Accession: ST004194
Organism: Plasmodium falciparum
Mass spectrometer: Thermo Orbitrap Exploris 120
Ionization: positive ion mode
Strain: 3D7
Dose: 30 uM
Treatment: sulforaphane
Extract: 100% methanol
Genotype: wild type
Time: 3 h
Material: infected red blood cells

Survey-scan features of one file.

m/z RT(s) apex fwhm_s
905.680 1090 2.6e6 24
453.343 1091 1.4e9 22
470.370 1091 9.4e7 22
679.473 1093 4.6e6 22
453.322 1094 9.3e6 21
144.982 1094 5.0e6 10
475.326 1094 4.7e6 31
453.370 1094 4.0e6 21
718.538 1095 2.8e6 35
202.078 1096 7.9e6 24
746.570 1096 3.8e6 36
75.613 1097 1.1e7 6
701.494 1097 9.5e6 31
75.502 1098 2.7e7 8
144.982 1098 6.8e6 5
233.915 1104 2.3e7 16
324.846 1104 7.6e6 16
322.848 1104 5.9e6 16
237.911 1104 4.7e6 16
760.585 1106 1.3e7 42
813.685 1106 5.8e6 78
734.570 1106 2.8e6 47
786.601 1106 2.7e6 38
144.982 1108 1.1e7 24
788.617 1111 8.5e6 64
814.688 1116 3.1e6 71
146.980 1117 3.4e6 9
789.620 1119 4.0e6 60
816.704 1119 3.4e6 102
81.045 1119 2.4e6 10
146.980 1127 2.5e6 10
81.045 1135 2.9e6 22
144.982 1140 4.9e6 9
144.982 1143 3.7e6 3
144.982 1151 3.8e6 15
75.502 1153 3.3e6 10
75.502 1159 3.0e6 5
144.982 1161 3.5e6 11
81.045 1168 3.0e6 26
144.982 1171 3.0e6 31
75.502 1173 3.5e6 21
75.502 1192 3.5e6 12
75.502 1206 3.3e6 16
90.091 1211 2.9e6 28
75.502 1218 3.5e6 12
81.045 1218 3.4e6 67
144.982 1220 2.9e6 13
75.502 1222 3.4e6 6
75.502 1232 3.4e6 6
144.982 1235 2.5e6 5
144.982 1242 2.4e6 14
75.502 1245 3.5e6 15
162.149 1248 2.5e6 21
75.502 1253 3.3e6 10
